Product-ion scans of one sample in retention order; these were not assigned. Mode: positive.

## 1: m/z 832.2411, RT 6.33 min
| m/z | rel. int. |
|---|---|
| 773.5024 | 11 |
| 651.5348 | 11 |
| 651.4725 | 7 |
| 649.5298 | 6 |
| 649.4891 | 6 |
| 373.0856 | 7 |
| 355.0700 | 16 |
| 355.0311 | 5 |
| 299.0566 | 13 |
| 239.0924 | 14 |
| 213.1142 | 4 |
| 207.9966 | 4 |
| 185.0731 | 5 |
| 184.0727 | 100 |

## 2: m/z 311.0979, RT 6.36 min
| m/z | rel. int. |
|---|---|
| 311.1002 | 23 |
| 297.0657 | 4 |
| 280.0746 | 19 |
| 279.0746 | 100 |
| 277.0837 | 5 |
| 265.0528 | 4 |
| 264.0452 | 12 |
| 259.0661 | 7 |
| 259.0088 | 4 |
| 257.0684 | 6 |
| 240.0582 | 4 |
| 211.0657 | 5 |
| 149.0246 | 4 |
| 133.0997 | 4 |

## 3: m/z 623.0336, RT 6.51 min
| m/z | rel. int. |
|---|---|
| 623.0286 | 78 |
| 558.0227 | 33 |
| 541.0053 | 11 |
| 540.0068 | 100 |
| 477.9877 | 44 |
| 475.9928 | 23 |
| 457.9830 | 9 |
| 455.9883 | 23 |
| 415.9636 | 11 |
| 413.9730 | 18 |
| 393.9655 | 26 |
| 351.9591 | 13 |
| 331.9541 | 12 |
| 289.9391 | 7 |

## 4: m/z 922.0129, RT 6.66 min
| m/z | rel. int. |
|---|---|
| 922.0112 | 100 |
| 789.9752 | 5 |
| 789.9338 | 6 |
| 782.5582 | 8 |
| 723.4673 | 5 |
| 643.9557 | 5 |
| 577.4359 | 4 |
| 301.1379 | 48 |
| 203.9830 | 4 |

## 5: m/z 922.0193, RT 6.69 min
| m/z | rel. int. |
|---|---|
| 922.0163 | 100 |
| 897.4330 | 5 |
| 782.5975 | 11 |
| 749.5153 | 5 |
| 745.4882 | 5 |
| 599.5035 | 5 |
| 586.8521 | 5 |
| 504.3119 | 7 |
| 302.1388 | 5 |
| 301.1509 | 18 |
| 158.9622 | 7 |

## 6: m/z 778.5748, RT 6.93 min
| m/z | rel. int. |
|---|---|
| 723.4875 | 20 |
| 639.5448 | 4 |
| 599.5012 | 20 |
| 577.5129 | 11 |
| 504.3441 | 4 |
| 387.2856 | 14 |
| 185.0739 | 4 |
| 184.0727 | 100 |
| 164.9934 | 4 |
| 146.9827 | 62 |
| 111.1128 | 4 |
| 109.1017 | 4 |
| 107.0869 | 5 |
| 97.1032 | 6 |

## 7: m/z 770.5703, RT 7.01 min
| m/z | rel. int. |
|---|---|
| 723.5024 | 4 |
| 629.5526 | 14 |
| 628.5418 | 6 |
| 627.5317 | 6 |
| 342.3015 | 4 |
| 341.3006 | 10 |
| 332.2915 | 4 |
| 264.2671 | 13 |
| 204.0893 | 5 |
| 185.0784 | 9 |
| 184.0722 | 100 |
| 184.0279 | 4 |
| 146.9841 | 9 |
| 124.9986 | 5 |

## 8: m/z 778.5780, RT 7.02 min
| m/z | rel. int. |
|---|---|
| 733.5326 | 4 |
| 723.4863 | 20 |
| 599.4930 | 25 |
| 597.4799 | 7 |
| 597.4431 | 4 |
| 577.5179 | 22 |
| 467.2553 | 4 |
| 388.2786 | 6 |
| 387.2873 | 26 |
| 307.2953 | 4 |
| 184.0725 | 100 |
| 164.9910 | 6 |
| 146.9821 | 76 |
| 109.0985 | 4 |

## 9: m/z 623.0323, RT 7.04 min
| m/z | rel. int. |
|---|---|
| 623.0323 | 100 |
| 558.0114 | 30 |
| 541.0122 | 14 |
| 540.0065 | 94 |
| 477.9880 | 47 |
| 475.9973 | 22 |
| 455.9847 | 20 |
| 415.9732 | 18 |
| 413.9816 | 14 |
| 393.9695 | 27 |
| 351.9574 | 13 |
| 331.9553 | 15 |
| 289.9419 | 8 |
| 245.9378 | 7 |

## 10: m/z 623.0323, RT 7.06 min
| m/z | rel. int. |
|---|---|
| 623.0342 | 100 |
| 558.0178 | 35 |
| 541.0156 | 10 |
| 540.0049 | 99 |
| 477.9875 | 38 |
| 475.9910 | 21 |
| 457.9807 | 9 |
| 455.9869 | 21 |
| 415.9696 | 18 |
| 413.9737 | 11 |
| 393.9694 | 28 |
| 351.9620 | 12 |
| 333.9477 | 8 |
| 331.9549 | 12 |

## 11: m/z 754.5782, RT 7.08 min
| m/z | rel. int. |
|---|---|
| 697.4919 | 4 |
| 613.5552 | 11 |
| 573.4882 | 10 |
| 551.5020 | 11 |
| 362.2787 | 6 |
| 361.2726 | 15 |
| 361.2079 | 3 |
| 330.2602 | 3 |
| 184.0728 | 100 |
| 184.0356 | 10 |
| 164.0067 | 5 |
| 146.9825 | 24 |
| 135.1228 | 4 |
| 129.0523 | 4 |

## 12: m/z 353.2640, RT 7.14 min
| m/z | rel. int. |
|---|---|
| 353.2656 | 100 |
| 335.2119 | 7 |
| 333.2223 | 9 |
| 332.2174 | 20 |
| 331.2053 | 26 |
| 314.2017 | 7 |
| 313.2030 | 10 |
| 265.2763 | 6 |
| 223.0505 | 15 |
| 184.0761 | 34 |
| 168.0227 | 6 |
| 134.9994 | 9 |
| 130.9982 | 9 |
| 125.0957 | 6 |

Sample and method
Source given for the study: animalia
Mass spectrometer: maXis
Preparation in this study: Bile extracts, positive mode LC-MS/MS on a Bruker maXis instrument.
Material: bile
Method: positive mode LC-MS/MS, maXis
Project: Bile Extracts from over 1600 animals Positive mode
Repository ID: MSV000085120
